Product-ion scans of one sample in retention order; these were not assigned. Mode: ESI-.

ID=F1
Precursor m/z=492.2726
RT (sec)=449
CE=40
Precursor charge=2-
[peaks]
78.9580 = 31
84.9897 = 10
93.6180 = 9
95.9697 = 9
152.9950 = 47
176.4724 = 8
196.0384 = 8
218.2666 = 52
218.2941 = 45
227.2012 = 84
240.8602 = 9
267.2332 = 85
295.2280 = 75
295.2625 = 15
316.8040 = 9
331.3741 = 11
344.9399 = 50
424.2410 = 11
476.9516 = 10
492.2715 = 100

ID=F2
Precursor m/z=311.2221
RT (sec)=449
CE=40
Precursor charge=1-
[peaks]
72.9917 = 2
75.0074 = 6
118.9648 = 9
146.9600 = 56
174.9552 = 100
175.9584 = 2
197.1176 = 7
242.9432 = 7
290.9836 = 4
311.2227 = 4

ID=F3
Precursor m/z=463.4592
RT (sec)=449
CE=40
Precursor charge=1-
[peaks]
78.9578 = 11
110.9839 = 8
167.0104 = 10
185.0209 = 3
218.2126 = 2
295.2642 = 100
296.2671 = 5

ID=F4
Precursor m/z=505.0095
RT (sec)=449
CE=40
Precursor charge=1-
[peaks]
78.9577 = 25
110.9840 = 11
152.9946 = 16
164.9261 = 23
174.9558 = 13
230.2822 = 8
251.2023 = 9
253.2160 = 30
267.2322 = 56
268.2362 = 15
269.2126 = 100
340.9825 = 11
360.9962 = 10
436.2522 = 12
437.2294 = 70
464.9816 = 12
471.8363 = 9
487.0205 = 14

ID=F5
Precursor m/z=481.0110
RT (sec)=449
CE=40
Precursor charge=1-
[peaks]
78.9577 = 47
135.0858 = 22
161.1319 = 28
197.2378 = 31
224.8260 = 24
224.8478 = 25
253.2167 = 100
283.2268 = 91
284.2300 = 33
420.9883 = 25
440.9814 = 42
460.9864 = 30

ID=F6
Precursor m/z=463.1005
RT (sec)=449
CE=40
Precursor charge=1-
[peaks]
78.9577 = 12
110.9839 = 7
167.0104 = 10
185.0210 = 2
295.2640 = 100
296.2664 = 2

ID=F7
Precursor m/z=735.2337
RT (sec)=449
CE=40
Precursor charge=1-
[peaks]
78.9576 = 13
108.1376 = 5
110.9848 = 7
112.9843 = 37
152.9938 = 7
167.0105 = 21
218.1223 = 64
295.2638 = 100
463.2834 = 26
531.2678 = 36
612.3646 = 6
647.6606 = 6

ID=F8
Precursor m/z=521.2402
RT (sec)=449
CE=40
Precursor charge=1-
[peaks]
78.9577 = 4
110.9839 = 3
112.9843 = 100
167.0105 = 3
180.9723 = 12
219.8691 = 4
219.8959 = 5
248.9603 = 37
295.2637 = 22
316.9483 = 12
463.2780 = 6
521.2423 = 10

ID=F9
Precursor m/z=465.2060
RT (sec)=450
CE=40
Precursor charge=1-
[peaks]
78.9578 = 20
80.9619 = 2
90.9320 = 2
110.9838 = 12
115.9192 = 4
146.9216 = 3
167.0105 = 12
168.0136 = 4
169.0149 = 6
192.9285 = 2
199.1688 = 3
200.1725 = 7
224.8421 = 3
252.9917 = 2
268.2357 = 8
295.2638 = 45
296.2668 = 48
297.2703 = 100
297.3093 = 4
397.2175 = 5
444.9905 = 3
465.2128 = 2

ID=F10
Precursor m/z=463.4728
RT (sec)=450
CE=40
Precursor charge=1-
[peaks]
78.9578 = 10
110.9839 = 8
167.0104 = 10
185.0210 = 3
295.2641 = 100
295.2926 = 2
296.2669 = 5

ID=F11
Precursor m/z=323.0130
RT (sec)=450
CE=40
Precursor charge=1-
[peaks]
146.9600 = 72
174.9552 = 69
175.0008 = 46
178.9918 = 100
198.9979 = 51
216.9889 = 65
219.0045 = 66
254.9867 = 56
262.9934 = 79
277.1798 = 81
302.9820 = 72
303.0087 = 70

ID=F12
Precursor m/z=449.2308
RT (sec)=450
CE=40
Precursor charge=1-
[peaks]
78.9578 = 31
110.9840 = 18
152.9947 = 27
157.8831 = 11
209.8365 = 11
219.2495 = 86
240.9881 = 12
253.2178 = 18
281.2113 = 89
281.2487 = 100
282.8612 = 12
284.9948 = 14
300.9860 = 16
428.9948 = 18

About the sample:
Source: Edwardsiella tarda
Acquired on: Agilent 6470A
Sample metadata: medium: M9 minimal medium; strain: ATCC 15947; material: Bacterial cells; time: 5 h; treatment: control (no arginine); sample source: Wild-type
Dataset: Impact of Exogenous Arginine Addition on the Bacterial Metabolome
